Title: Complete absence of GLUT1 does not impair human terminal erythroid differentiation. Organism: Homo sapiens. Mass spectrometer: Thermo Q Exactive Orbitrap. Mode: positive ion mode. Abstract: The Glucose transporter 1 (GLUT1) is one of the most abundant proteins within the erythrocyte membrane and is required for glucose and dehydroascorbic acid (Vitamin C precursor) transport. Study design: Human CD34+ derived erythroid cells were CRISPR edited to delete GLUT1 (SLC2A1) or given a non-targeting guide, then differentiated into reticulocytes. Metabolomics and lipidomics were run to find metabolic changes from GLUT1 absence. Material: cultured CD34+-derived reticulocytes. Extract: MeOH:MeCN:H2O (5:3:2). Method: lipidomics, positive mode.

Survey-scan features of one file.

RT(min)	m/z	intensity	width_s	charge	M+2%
0.14	378.2402	1.1e4	3	-	-
0.16	173.1173	8.6e3	5	-	-
0.17	129.1023	9.8e3	3	-	-
0.37	265.1793	1.2e5	8	-	-
0.37	299.1573	1.0e5	15	-	-
0.37	441.2242	9.3e4	18	-	-
0.37	411.0100	8.8e4	19	-	-
0.39	310.9301	9.9e4	21	-	-
0.39	323.1833	9.1e4	6	-	-
0.39	360.9580	8.0e4	15	-	-
0.39	395.2051	5.3e4	8	-	-
0.41	457.1982	1.1e5	17	-	-
0.41	261.1095	1.0e5	5	-	-
0.41	305.1716	7.0e4	6	-	-
0.41	499.2454	5.5e4	13	-	-
0.41	332.9123	4.5e4	10	-	-
0.41	130.0863	3.9e4	34	-	-
0.43	505.1983	9.9e4	14	-	-
0.43	272.0171	5.2e4	14	-	-
0.43	309.2036	3.9e4	9	-	-
0.47	206.0274	4.6e4	45	-	-
0.47	177.0909	4.4e4	7	-	-
0.47	273.0882	4.3e4	5	-	-
0.50	435.2352	8.7e4	7	-	-
0.50	391.2079	4.1e4	7	-	-
0.50	249.0014	3.9e4	12	-	-
0.50	228.9834	2.9e4	10	-	-
0.50	364.9519	2.8e4	9	-	-
0.52	423.2135	9.5e4	17	-	-
0.52	193.1223	9.0e4	4	-	-
0.52	493.0136	5.6e4	14	-	-
0.52	508.9894	5.5e4	14	-	-
0.52	263.1633	5.3e4	12	-	-
0.52	330.0086	3.5e4	12	-	-
0.52	590.9923	3.1e4	8	-	-
0.52	328.9239	2.6e4	7	-	-
0.52	526.9632	2.4e4	5	-	-
0.54	426.9863	7.9e4	18	-	-
0.54	289.1615	3.7e4	9	-	-
0.58	279.1935	1.3e5	8	-	-
